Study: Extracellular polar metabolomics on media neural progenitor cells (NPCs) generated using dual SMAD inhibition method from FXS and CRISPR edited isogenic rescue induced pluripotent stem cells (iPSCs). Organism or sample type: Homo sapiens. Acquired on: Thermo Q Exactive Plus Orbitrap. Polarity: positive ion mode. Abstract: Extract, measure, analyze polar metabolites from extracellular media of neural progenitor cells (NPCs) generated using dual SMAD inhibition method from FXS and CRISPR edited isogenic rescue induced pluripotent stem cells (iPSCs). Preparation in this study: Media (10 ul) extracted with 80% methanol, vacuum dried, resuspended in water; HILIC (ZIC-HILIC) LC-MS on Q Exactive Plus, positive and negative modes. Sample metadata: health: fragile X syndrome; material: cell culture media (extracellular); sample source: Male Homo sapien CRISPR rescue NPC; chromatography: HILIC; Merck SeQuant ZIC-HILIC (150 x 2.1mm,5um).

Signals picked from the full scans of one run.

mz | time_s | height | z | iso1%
274.139 | 476 | 5.0e5 | - | -
90.055 | 477 | 1.2e7 | - | -
105.102 | 477 | 1.0e7 | - | -
104.118 | 477 | 5.1e6 | 1 | 5
250.050 | 477 | 4.3e6 | 1 | 7
72.081 | 477 | 2.4e6 | - | -
220.108 | 477 | 2.0e6 | 1 | 13
156.042 | 477 | 1.7e6 | 1 | 7
154.097 | 477 | 5.7e5 | - | -
132.077 | 479 | 2.0e7 | 1 | 5
87.092 | 479 | 2.9e6 | 1 | 5
258.110 | 479 | 2.6e6 | 1 | 10
140.068 | 479 | 1.3e6 | 1 | 10
114.066 | 479 | 8.3e5 | - | -
281.029 | 479 | 7.9e5 | - | -
391.101 | 479 | 7.5e5 | 1 | 17
284.079 | 479 | 6.8e5 | - | -
220.557 | 479 | 5.6e5 | - | -
290.075 | 479 | 5.4e5 | - | -
203.052 | 480 | 3.2e6 | 1 | 6
169.058 | 480 | 2.8e6 | - | -
200.044 | 480 | 9.9e5 | 2 | 14
280.091 | 480 | 7.2e5 | - | -
84.045 | 481 | 1.2e7 | - | -
261.087 | 481 | 1.3e6 | 1 | 7
165.051 | 481 | 5.2e5 | - | -
234.077 | 483 | 1.1e7 | 1 | 7
113.107 | 483 | 2.6e6 | - | -
131.118 | 484 | 1.2e7 | - | -
129.066 | 484 | 4.4e6 | 1 | 5
169.058 | 486 | 2.1e7 | 1 | 5
152.032 | 486 | 2.6e6 | 1 | 5
151.048 | 487 | 4.3e6 | 1 | 8
85.048 | 487 | 3.8e6 | 1 | 6
315.114 | 487 | 1.0e6 | 1 | 23
191.040 | 487 | 1.0e6 | - | -
331.092 | 487 | 9.1e5 | - | -
337.096 | 487 | 5.1e5 | - | -
130.054 | 489 | 2.4e6 | - | -
147.081 | 489 | 2.0e6 | - | -
147.069 | 489 | 1.5e6 | - | -
86.060 | 490 | 3.8e6 | 1 | 5
153.066 | 490 | 1.6e6 | - | -
185.032 | 490 | 1.3e6 | - | -
80.050 | 490 | 7.8e5 | - | -
130.060 | 490 | 7.5e5 | - | -
147.088 | 490 | 7.4e5 | - | -
130.042 | 490 | 7.2e5 | - | -
291.118 | 490 | 6.7e5 | - | -
147.067 | 490 | 6.6e5 | - | -
331.110 | 490 | 6.6e5 | - | -
147.059 | 490 | 5.2e5 | - | -
130.040 | 490 | 4.9e5 | - | -
131.118 | 491 | 1.8e7 | 1 | 6
101.071 | 491 | 9.3e6 | - | -
162.076 | 491 | 6.6e5 | - | -
130.050 | 493 | 3.9e8 | 1 | 0
147.076 | 493 | 3.9e8 | 1 | 0
84.045 | 493 | 9.6e7 | 1 | 0
148.079 | 493 | 2.4e7 | 1 | 2
131.053 | 493 | 2.2e7 | 1 | 2
129.066 | 493 | 9.6e6 | 1 | 2
85.048 | 493 | 4.7e6 | 1 | 5
148.073 | 493 | 3.2e6 | 1 | 5
146.081 | 493 | 2.4e6 | - | -
102.055 | 493 | 2.3e6 | - | -
128.071 | 493 | 1.1e6 | - | -
236.139 | 493 | 6.0e5 | - | -
111.044 | 493 | 5.9e5 | - | -
112.039 | 493 | 5.4e5 | - | -
173.092 | 493 | 5.3e5 | - | -
273.108 | 493 | 4.9e5 | - | -
140.070 | 493 | 4.7e5 | - | -
171.076 | 494 | 8.9e6 | 1 | 8
85.029 | 494 | 8.6e5 | - | -
110.060 | 494 | 6.2e5 | - | -
664.115 | 494 | 5.0e5 | - | -
113.107 | 496 | 3.4e6 | - | -
218.128 | 496 | 1.0e6 | - | -
130.069 | 496 | 8.4e5 | - | -
130.062 | 496 | 5.5e5 | - | -
129.066 | 497 | 1.2e7 | 1 | 1
194.129 | 497 | 1.5e6 | 1 | 10
103.087 | 497 | 1.1e6 | - | -
180.113 | 497 | 8.1e5 | - | -
255.097 | 497 | 7.8e5 | - | -
179.154 | 497 | 5.8e5 | - | -
196.144 | 497 | 4.9e5 | - | -
84.045 | 498 | 6.9e7 | - | -
133.061 | 498 | 4.6e6 | 1 | 5
87.056 | 498 | 6.5e5 | - | -
239.102 | 498 | 5.9e5 | - | -
576.192 | 500 | 1.6e6 | 1 | 24
381.079 | 500 | 9.3e5 | - | -
130.069 | 500 | 5.1e5 | - | -
365.105 | 501 | 2.0e7 | 1 | 15
88.076 | 503 | 1.1e7 | - | -
280.186 | 503 | 7.1e5 | - | -
74.097 | 504 | 6.8e6 | - | -
125.071 | 504 | 1.5e6 | - | -
83.061 | 504 | 9.8e5 | - | -
105.102 | 506 | 1.0e7 | - | -
211.107 | 506 | 9.5e5 | 1 | 13
74.097 | 513 | 6.9e6 | - | -
125.071 | 513 | 1.4e6 | - | -
193.097 | 513 | 7.8e5 | - | -
237.087 | 513 | 5.6e5 | - | -
178.122 | 514 | 6.7e6 | - | -
113.107 | 514 | 4.2e6 | - | -
72.081 | 514 | 2.2e6 | 1 | 5
90.092 | 514 | 1.7e6 | - | -
106.050 | 517 | 2.5e6 | 1 | 4
147.113 | 518 | 9.5e5 | - | -
88.076 | 520 | 1.2e7 | - | -
122.081 | 520 | 7.0e6 | - | -
114.103 | 520 | 1.3e6 | - | -
179.126 | 520 | 8.8e5 | - | -
105.102 | 521 | 1.2e7 | - | -
74.097 | 521 | 6.8e6 | - | -
203.175 | 521 | 1.3e6 | 1 | 10
126.103 | 521 | 1.3e6 | 1 | 8
115.087 | 521 | 1.1e6 | 1 | 7
146.165 | 521 | 8.6e5 | 1 | 9
118.061 | 521 | 8.1e5 | - | -
128.118 | 521 | 6.9e5 | 1 | 9
144.982 | 521 | 4.9e5 | - | -
249.054 | 527 | 7.0e5 | - | -
127.087 | 528 | 8.5e5 | - | -
184.073 | 531 | 1.3e6 | 1 | 6
88.076 | 537 | 1.2e7 | - | -
105.102 | 537 | 1.2e7 | - | -
192.032 | 540 | 6.7e5 | - | -
74.097 | 541 | 6.7e6 | - | -
276.118 | 543 | 8.0e5 | 1 | 9
86.097 | 546 | 9.0e5 | - | -
126.103 | 547 | 1.3e6 | - | -
127.087 | 547 | 7.7e5 | - | -
176.118 | 547 | 4.8e5 | 1 | 13
104.071 | 551 | 9.1e5 | - | -
111.092 | 554 | 1.5e6 | - | -
88.076 | 556 | 1.3e7 | - | -
105.102 | 557 | 1.2e7 | - | -
139.018 | 559 | 6.9e5 | - | -
241.031 | 559 | 6.3e5 | - | -
105.102 | 563 | 1.3e7 | - | -
88.076 | 567 | 1.3e7 | - | -
105.102 | 573 | 1.3e7 | - | -
126.103 | 573 | 1.1e6 | - | -
104.107 | 576 | 5.1e6 | - | -
127.087 | 577 | 7.6e5 | - | -
105.102 | 579 | 1.4e7 | 1 | 5
88.076 | 579 | 1.4e7 | 1 | 5
74.097 | 579 | 8.7e6 | 1 | 5
88.076 | 582 | 1.4e7 | - | -
70.066 | 582 | 5.8e5 | 1 | 9
104.107 | 583 | 3.1e7 | - | -
114.091 | 586 | 1.5e6 | 1 | 9
104.107 | 587 | 7.0e7 | - | -
104.118 | 590 | 2.6e6 | - | -
104.103 | 592 | 7.8e5 | - | -
70.066 | 592 | 5.3e5 | - | -
89.079 | 593 | 6.3e5 | - | -
104.107 | 596 | 1.6e8 | 1 | 6
136.062 | 596 | 3.9e6 | - | -
139.018 | 596 | 7.8e5 | - | -
105.104 | 596 | 6.7e5 | - | -
125.071 | 598 | 1.1e6 | - | -
337.171 | 599 | 9.3e5 | 1 | 16
81.045 | 600 | 5.6e5 | - | -
105.110 | 602 | 5.7e6 | - | -
140.082 | 602 | 7.7e5 | - | -
104.112 | 605 | 5.1e5 | 1 | 10
136.062 | 608 | 4.0e6 | - | -
124.087 | 608 | 1.6e6 | - | -
139.123 | 608 | 7.2e5 | - | -
144.048 | 609 | 7.9e6 | 1 | 7
123.075 | 609 | 1.4e6 | - | -
126.103 | 609 | 6.5e5 | - | -
265.111 | 612 | 4.9e7 | 1 | 12
139.098 | 612 | 7.4e5 | 1 | 10
122.071 | 613 | 1.9e7 | - | -
147.113 | 613 | 7.8e5 | - | -
112.087 | 613 | 5.7e5 | - | -
266.109 | 613 | 5.3e5 | - | -
140.082 | 615 | 3.0e6 | 1 | 7
72.081 | 615 | 1.4e6 | - | -
81.045 | 615 | 6.9e5 | 1 | 8
139.098 | 619 | 6.3e5 | - | -
105.102 | 623 | 1.2e7 | - | -
74.097 | 623 | 7.0e6 | - | -
124.087 | 625 | 1.6e6 | - | -
125.071 | 625 | 1.1e6 | - | -
105.102 | 629 | 1.2e7 | - | -
104.118 | 631 | 2.1e6 | - | -
203.150 | 635 | 3.2e6 | 1 | 8
88.076 | 639 | 1.2e7 | - | -
131.118 | 641 | 1.5e6 | - | -
70.066 | 641 | 5.0e5 | - | -
88.076 | 642 | 1.3e7 | - | -
105.102 | 642 | 1.3e7 | - | -
